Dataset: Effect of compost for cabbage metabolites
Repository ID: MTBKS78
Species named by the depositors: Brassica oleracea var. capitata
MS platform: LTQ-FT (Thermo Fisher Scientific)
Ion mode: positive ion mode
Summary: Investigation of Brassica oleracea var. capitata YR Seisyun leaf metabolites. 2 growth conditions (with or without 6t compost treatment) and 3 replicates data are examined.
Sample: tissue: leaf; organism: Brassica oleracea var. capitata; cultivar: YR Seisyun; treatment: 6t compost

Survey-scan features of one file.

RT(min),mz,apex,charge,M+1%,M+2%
35.45,609.235,7.7e3,-,-,-
35.49,117.589,1.5e4,-,-,-
35.49,224.185,1.1e4,-,-,-
35.49,1146.753,1.0e4,1,77,-
35.49,223.502,9.9e3,-,-,-
35.52,308.000,2.0e4,-,-,-
35.52,315.093,1.6e4,-,-,-
35.52,189.018,1.3e4,-,-,-
35.52,235.186,8.1e3,-,-,-
35.56,540.593,1.5e4,-,-,-
35.56,405.447,1.1e4,-,-,-
35.59,143.118,7.1e3,-,-,-
35.66,381.035,3.6e4,-,-,-
35.66,541.281,2.7e4,3,49,-
35.66,304.641,2.2e4,-,-,-
35.66,728.365,8.8e3,-,-,-
35.70,188.019,2.2e4,-,-,-
35.70,308.000,2.0e4,-,-,-
35.70,540.623,6.8e3,-,-,-
35.73,189.015,1.4e4,-,-,-
35.73,379.043,1.2e4,-,-,-
35.76,382.029,2.8e4,-,-,-
35.76,1123.752,9.3e3,-,-,-
35.76,1125.605,7.9e3,-,-,-
35.76,405.201,6.8e3,-,-,-
35.80,552.354,1.0e4,-,-,-
35.80,324.207,6.8e3,-,-,-
35.83,693.448,1.8e4,-,-,-
35.83,223.502,1.2e4,-,-,-
35.86,315.093,2.1e4,-,-,-
35.86,625.275,2.1e4,-,-,-
35.86,304.646,9.1e3,-,-,-
35.86,1124.721,8.3e3,-,-,-
35.89,249.206,2.1e4,-,-,-
35.89,559.362,7.6e3,-,-,-
35.89,657.266,6.6e3,-,-,-
35.93,188.016,2.3e4,-,-,-
35.93,117.590,1.2e4,-,-,-
35.93,612.289,1.0e4,-,-,-
35.93,1120.655,8.7e3,-,-,-
35.93,391.284,7.9e3,-,-,-
35.96,694.400,4.3e4,1,41,-
35.96,309.997,1.8e4,-,-,-
35.96,1102.620,1.4e4,-,-,-
35.96,1133.741,1.3e4,-,-,-
35.96,1119.766,6.8e3,-,-,-
36.03,727.328,9.4e3,-,-,-
36.03,223.504,8.6e3,-,-,-
36.03,640.286,7.7e3,-,-,-
36.07,811.401,2.7e4,-,-,-
36.07,189.015,1.5e4,-,-,-
36.07,811.902,1.2e4,-,-,-
36.07,189.019,1.1e4,-,-,-
36.07,376.020,7.5e3,-,-,-
36.07,810.955,7.0e3,-,-,-
36.10,308.000,1.8e4,-,-,-
36.10,304.636,1.4e4,-,-,-
36.13,382.029,2.5e4,-,-,-
36.13,315.093,1.8e4,-,-,-
36.13,224.185,1.6e4,-,-,-
36.13,405.208,7.0e3,-,-,-
36.20,1104.704,1.1e4,-,-,-
36.20,726.376,8.6e3,-,-,-
36.20,843.454,8.4e3,-,-,-
36.20,540.622,8.3e3,-,-,-
36.20,559.342,6.7e3,-,-,-
36.24,188.019,2.2e4,-,-,-
36.24,728.366,1.1e4,-,-,-
36.24,540.604,9.7e3,-,-,-
36.24,198.185,9.0e3,-,-,-
36.27,249.206,2.7e4,-,-,-
36.30,683.464,1.6e4,-,-,-
36.30,559.363,8.8e3,-,-,-
36.40,223.507,9.6e3,-,-,-
36.43,266.230,3.6e4,-,-,-
36.43,418.222,2.4e4,-,-,-
36.43,1118.764,1.3e4,-,-,-
36.43,762.173,9.8e3,-,-,-
36.43,304.636,9.0e3,-,-,-
36.46,621.353,3.7e4,-,-,-
36.46,432.238,1.9e4,-,-,-
36.46,695.464,1.0e4,-,-,-
36.49,381.035,3.8e4,-,-,-
36.49,387.170,2.7e4,-,-,-
36.49,404.196,2.7e4,-,-,-
36.49,610.273,2.5e4,-,-,-
36.49,266.228,2.4e4,-,-,-
36.49,271.188,1.9e4,-,-,-
36.49,308.000,1.9e4,-,-,-
36.49,280.248,1.7e4,-,-,-
36.49,380.038,1.7e4,-,-,-
36.49,249.201,1.1e4,-,-,-
36.49,345.282,9.0e3,-,-,-
36.58,476.277,2.1e4,-,-,-
36.58,117.590,1.2e4,-,-,-
36.61,504.316,1.9e4,-,-,-
36.63,726.325,2.2e4,-,-,-
36.63,850.544,1.3e4,-,-,-
36.66,126.542,3.8e4,-,-,-
36.66,253.074,2.0e4,-,-,-
36.66,377.032,1.9e4,-,-,-
36.66,189.018,1.9e4,-,-,-
36.69,495.114,3.4e4,-,-,-
36.69,252.583,3.2e4,-,-,-
36.69,1495.803,3.1e4,-,-,-
36.69,188.019,2.3e4,-,-,-
36.69,493.116,1.9e4,-,-,-
36.69,127.043,1.7e4,-,-,-
36.69,117.589,1.3e4,-,-,-
36.72,127.045,2.4e4,-,-,-
36.72,309.997,2.2e4,-,-,-
36.75,609.302,3.0e4,-,-,-
36.75,382.029,2.6e4,-,-,-
36.86,315.093,1.8e4,-,-,-
36.86,541.615,1.3e4,-,-,-
36.86,189.018,1.3e4,-,-,-
36.92,249.206,2.5e4,-,-,-
36.92,188.019,2.3e4,-,-,-
36.92,308.000,1.9e4,-,-,-
36.92,235.187,7.5e3,-,-,-
36.95,380.022,2.6e4,-,-,-
36.95,188.016,2.2e4,-,-,-
36.98,811.401,2.8e4,-,-,-
36.98,1120.648,7.6e3,-,-,-
37.01,612.289,1.3e4,-,-,-
37.04,541.281,2.5e4,-,-,-
37.04,315.093,1.6e4,-,-,-
37.04,380.039,1.4e4,-,-,-
37.04,724.491,1.1e4,-,-,-
37.04,561.841,8.1e3,-,-,-
37.04,405.208,7.4e3,-,-,-
37.07,308.000,1.7e4,-,-,-
37.07,117.590,1.3e4,-,-,-
37.07,382.038,8.8e3,-,-,-
37.10,249.206,2.0e4,-,-,-
37.13,608.267,9.0e3,-,-,-
37.16,812.419,1.1e4,-,-,-
37.16,811.876,7.5e3,-,-,-
37.20,476.277,2.4e4,-,-,-
37.20,376.022,7.8e3,-,-,-
37.20,551.329,6.8e3,-,-,-
37.23,780.554,1.2e4,-,-,-
37.26,405.447,1.1e4,-,-,-
37.29,1119.766,9.0e3,-,-,-
37.29,657.265,7.8e3,-,-,-
37.32,480.156,6.9e3,-,-,-
37.35,609.235,1.0e4,-,-,-
37.39,188.019,2.0e4,-,-,-
37.42,810.454,8.2e3,-,-,-
37.45,249.206,1.9e4,-,-,-
37.45,812.420,1.2e4,-,-,-
37.45,304.646,1.0e4,-,-,-
37.45,381.031,7.2e3,-,-,-
37.48,561.841,1.1e4,-,-,-
37.48,727.328,8.2e3,-,-,-
37.48,469.348,7.1e3,-,-,-
37.52,610.273,1.9e4,-,-,-
37.52,309.997,1.9e4,-,-,-
37.52,608.267,1.1e4,-,-,-
37.52,728.366,1.0e4,-,-,-
37.52,540.622,7.8e3,-,-,-
37.55,308.000,2.0e4,-,-,-
37.55,628.194,1.1e4,-,-,-
37.59,540.604,1.2e4,-,-,-
37.59,224.186,9.4e3,-,-,-
37.62,188.016,2.1e4,-,-,-
37.62,188.019,1.9e4,-,-,-
37.65,315.093,1.6e4,-,-,-
37.65,389.111,1.4e4,-,-,-
37.65,405.196,1.1e4,-,-,-
37.65,223.507,8.4e3,-,-,-
37.68,541.281,4.3e4,-,-,-
37.68,308.000,1.8e4,-,-,-
37.68,671.464,9.7e3,-,-,-
37.72,249.206,1.5e4,-,-,-
37.72,198.185,1.0e4,-,-,-
37.72,377.047,1.0e4,-,-,-
37.79,641.270,1.6e4,-,-,-
37.79,1104.705,1.2e4,-,-,-
37.79,1102.768,7.1e3,-,-,-
37.82,308.000,2.1e4,-,-,-
37.82,304.635,1.3e4,-,-,-
37.82,810.954,8.9e3,-,-,-
37.85,324.207,9.1e3,-,-,-
37.88,189.015,1.7e4,-,-,-
37.88,599.409,1.3e4,-,-,-
37.88,142.097,8.3e3,-,-,-
37.92,235.185,9.4e3,-,-,-
37.92,1146.753,9.1e3,-,-,-
37.92,811.877,7.9e3,-,-,-
37.95,1102.620,1.2e4,-,-,-
37.95,378.017,8.0e3,-,-,-
37.98,540.938,1.3e4,-,-,-
37.98,304.646,1.2e4,-,-,-
38.02,188.019,2.1e4,-,-,-
38.05,315.093,1.7e4,-,-,-
38.05,608.268,1.2e4,-,-,-
38.05,223.511,1.1e4,-,-,-
38.05,540.927,8.8e3,-,-,-
38.08,308.000,2.0e4,-,-,-
38.08,810.436,1.9e4,-,-,-
38.08,1101.735,1.4e4,-,-,-
38.08,117.589,1.4e4,-,-,-
38.08,810.954,8.7e3,-,-,-
38.12,708.467,1.3e4,-,-,-
38.12,359.261,8.6e3,-,-,-
38.15,381.035,4.0e4,-,-,-
38.15,850.544,1.9e4,-,-,-
38.15,1125.615,7.0e3,-,-,-
38.18,551.351,3.6e4,-,-,-
38.18,728.366,1.2e4,-,-,-
38.22,188.017,2.1e4,-,-,-
38.22,249.206,1.8e4,-,-,-
38.22,811.401,1.6e4,-,-,-
38.22,189.018,1.4e4,-,-,-
38.22,780.554,1.2e4,-,-,-
38.22,628.193,1.2e4,-,-,-
38.22,733.464,6.7e3,-,-,-
38.25,188.021,1.0e4,-,-,-
38.25,345.281,7.7e3,-,-,-
38.28,376.021,7.2e3,-,-,-
38.32,726.377,1.2e4,-,-,-
38.35,615.404,2.2e4,-,-,-
38.35,545.943,9.6e3,-,-,-
38.35,198.185,8.1e3,-,-,-
38.35,381.027,7.4e3,-,-,-
38.38,327.271,1.2e4,-,-,-
38.38,724.491,1.2e4,-,-,-
38.38,1102.767,8.7e3,-,-,-
38.38,579.269,7.6e3,-,-,-
38.42,381.035,3.6e4,-,-,-
38.42,540.956,7.3e3,-,-,-
38.45,382.029,2.5e4,-,-,-
38.45,304.641,2.2e4,-,-,-
38.45,608.267,1.3e4,-,-,-
38.45,315.093,1.2e4,-,-,-
38.45,811.440,1.0e4,-,-,-
38.48,309.997,1.6e4,-,-,-
38.48,189.018,1.4e4,-,-,-
38.48,612.289,1.0e4,-,-,-
38.48,377.046,1.0e4,-,-,-
38.48,236.187,1.0e4,-,-,-
38.48,338.341,9.6e3,-,-,-
38.51,308.000,2.0e4,-,-,-
38.55,266.232,3.8e4,-,-,-
38.55,188.019,2.2e4,-,-,-
38.55,633.376,1.2e4,-,-,-
38.55,640.286,9.8e3,-,-,-
38.55,843.453,8.1e3,-,-,-
38.58,189.015,1.3e4,-,-,-
38.58,726.344,1.3e4,-,-,-
38.58,628.194,1.2e4,-,-,-
38.58,389.111,1.2e4,-,-,-
38.58,304.636,1.1e4,-,-,-
38.62,309.997,2.3e4,-,-,-
38.62,540.603,1.1e4,-,-,-
38.62,405.209,8.5e3,-,-,-
38.62,657.264,7.7e3,-,-,-
38.65,818.412,2.4e4,-,-,-
38.65,188.019,2.3e4,-,-,-
38.65,188.017,2.1e4,-,-,-
38.65,683.464,2.1e4,-,-,-
38.65,249.206,1.9e4,-,-,-
38.68,189.015,1.4e4,-,-,-
38.68,545.943,1.3e4,-,-,-
38.68,559.362,1.1e4,-,-,-
38.68,376.021,7.3e3,-,-,-
38.68,341.250,7.3e3,-,-,-
38.72,378.017,6.7e3,-,-,-
38.75,338.341,2.1e4,-,-,-
38.75,694.452,1.4e4,-,-,-
38.75,466.292,1.3e4,-,-,-
38.75,811.902,1.0e4,-,-,-
38.78,449.266,2.4e4,-,-,-
38.78,1495.787,1.4e4,-,-,-
38.78,1104.705,1.3e4,-,-,-
38.78,684.467,1.2e4,-,-,-
38.78,1124.723,1.1e4,-,-,-
38.78,758.497,8.7e3,-,-,-
38.81,811.401,2.6e4,-,-,-
38.81,327.271,1.2e4,-,-,-
38.81,376.287,1.1e4,-,-,-
38.84,308.000,2.4e4,-,-,-
38.84,379.045,1.1e4,-,-,-
38.84,715.454,9.3e3,-,-,-
38.88,478.292,2.5e4,-,-,-
38.88,1123.749,9.5e3,-,-,-
38.88,359.261,8.2e3,-,-,-
38.91,381.035,3.4e4,-,-,-
38.91,236.186,1.1e4,-,-,-
38.95,249.206,1.6e4,-,-,-
38.95,345.281,8.5e3,-,-,-
38.98,1118.764,1.3e4,-,-,-
39.01,671.464,1.2e4,-,-,-
39.01,1150.611,1.0e4,-,-,-
39.01,198.185,8.4e3,-,-,-
39.04,607.265,3.1e4,-,-,-
39.04,475.297,2.3e4,-,-,-
39.04,188.021,9.1e3,-,-,-
39.04,561.823,8.0e3,-,-,-
39.04,378.018,7.4e3,-,-,-
39.04,341.250,6.7e3,-,-,-
39.08,382.029,3.0e4,-,-,-
39.11,579.366,9.8e3,-,-,-
39.11,359.261,7.3e3,-,-,-
39.15,338.341,2.6e4,-,-,-
39.18,381.035,3.3e4,-,-,-
39.18,380.039,1.8e4,-,-,-
39.18,117.589,1.4e4,-,-,-
39.18,189.018,1.4e4,-,-,-
39.18,551.331,6.8e3,-,-,-
39.21,541.281,3.7e4,-,-,-
39.21,726.345,1.1e4,-,-,-
39.24,647.391,1.3e4,-,-,-
39.24,304.646,9.2e3,-,-,-
39.24,1102.738,8.0e3,-,-,-
39.28,338.341,2.8e4,-,-,-
39.28,249.206,1.3e4,-,-,-
39.28,389.111,1.2e4,-,-,-
39.28,381.026,7.9e3,-,-,-
39.31,324.206,8.0e3,-,-,-
39.34,224.185,1.1e4,-,-,-
39.34,810.956,1.1e4,-,-,-
39.34,1119.767,9.0e3,-,-,-
39.34,117.591,7.4e3,-,-,-
39.34,611.262,6.8e3,-,-,-
39.38,308.000,2.0e4,-,-,-
39.38,304.646,9.2e3,-,-,-
39.41,561.842,1.1e4,-,-,-
39.41,811.901,8.1e3,-,-,-
39.41,1123.750,8.0e3,-,-,-
39.44,266.232,3.5e4,-,-,-
39.44,253.086,3.3e4,-,-,-
39.44,188.019,2.3e4,-,-,-
39.47,811.376,1.8e4,-,-,-
39.47,475.297,1.7e4,-,-,-
39.51,478.292,2.4e4,-,-,-
39.51,117.589,1.1e4,-,-,-
39.51,1139.571,8.8e3,-,-,-
39.54,540.593,1.3e4,-,-,-
39.57,188.019,2.1e4,-,-,-
39.57,188.016,2.1e4,-,-,-
39.60,338.341,4.7e4,-,-,-
39.60,715.455,1.2e4,-,-,-
39.60,341.250,1.1e4,-,-,-
39.64,382.029,2.6e4,-,-,-
39.64,117.590,1.1e4,-,-,-
39.64,376.021,9.8e3,-,-,-
39.67,266.232,3.1e4,-,-,-
39.67,1124.752,7.0e3,-,-,-
39.70,810.938,1.4e4,-,-,-
39.70,493.117,1.3e4,-,-,-
39.70,655.395,9.5e3,-,-,-
39.74,381.035,4.0e4,-,-,-
39.74,470.357,2.9e4,-,-,-
39.74,189.018,1.4e4,-,-,-
39.74,733.464,1.4e4,-,-,-
39.74,780.556,1.2e4,-,-,-
39.74,304.646,9.5e3,-,-,-
39.74,376.288,8.7e3,-,-,-
39.77,308.000,2.3e4,-,-,-
39.80,249.206,1.5e4,-,-,-
39.80,343.266,1.2e4,-,-,-
39.80,338.334,1.1e4,-,-,-
39.80,377.046,9.6e3,-,-,-
39.80,579.269,8.7e3,-,-,-
39.80,561.818,6.7e3,-,-,-
39.83,610.273,1.7e4,-,-,-
39.83,315.093,1.3e4,-,-,-
39.83,288.253,1.1e4,-,-,-
39.87,189.015,1.3e4,-,-,-
39.87,741.470,1.1e4,-,-,-
39.87,198.185,9.2e3,-,-,-
39.90,345.282,1.3e4,-,-,-
39.90,612.208,1.2e4,-,-,-
39.90,758.497,1.0e4,-,-,-
39.93,1495.797,1.5e4,-,-,-
39.93,545.943,1.3e4,-,-,-
39.93,812.419,1.2e4,-,-,-
39.97,308.000,2.1e4,-,-,-
39.97,697.480,1.2e4,-,-,-
39.97,664.417,8.0e3,-,-,-
40.00,540.622,8.7e3,-,-,-
40.03,188.019,2.2e4,-,-,-
40.03,249.206,1.7e4,-,-,-
40.07,381.035,3.8e4,-,-,-
40.07,391.284,8.5e3,-,-,-
40.07,723.459,7.6e3,-,-,-
40.10,235.165,7.4e3,-,-,-
40.10,469.339,7.0e3,-,-,-
40.13,308.000,2.5e4,-,-,-
40.13,610.296,1.4e4,-,-,-
40.13,608.267,1.3e4,-,-,-
40.13,1218.776,1.1e4,-,-,-
40.13,376.287,9.5e3,-,-,-
40.16,382.029,3.0e4,-,-,-
40.16,339.345,1.9e4,-,-,-
40.16,223.517,1.2e4,-,-,-
40.20,266.232,3.3e4,-,-,-
40.20,376.305,2.3e4,-,-,-
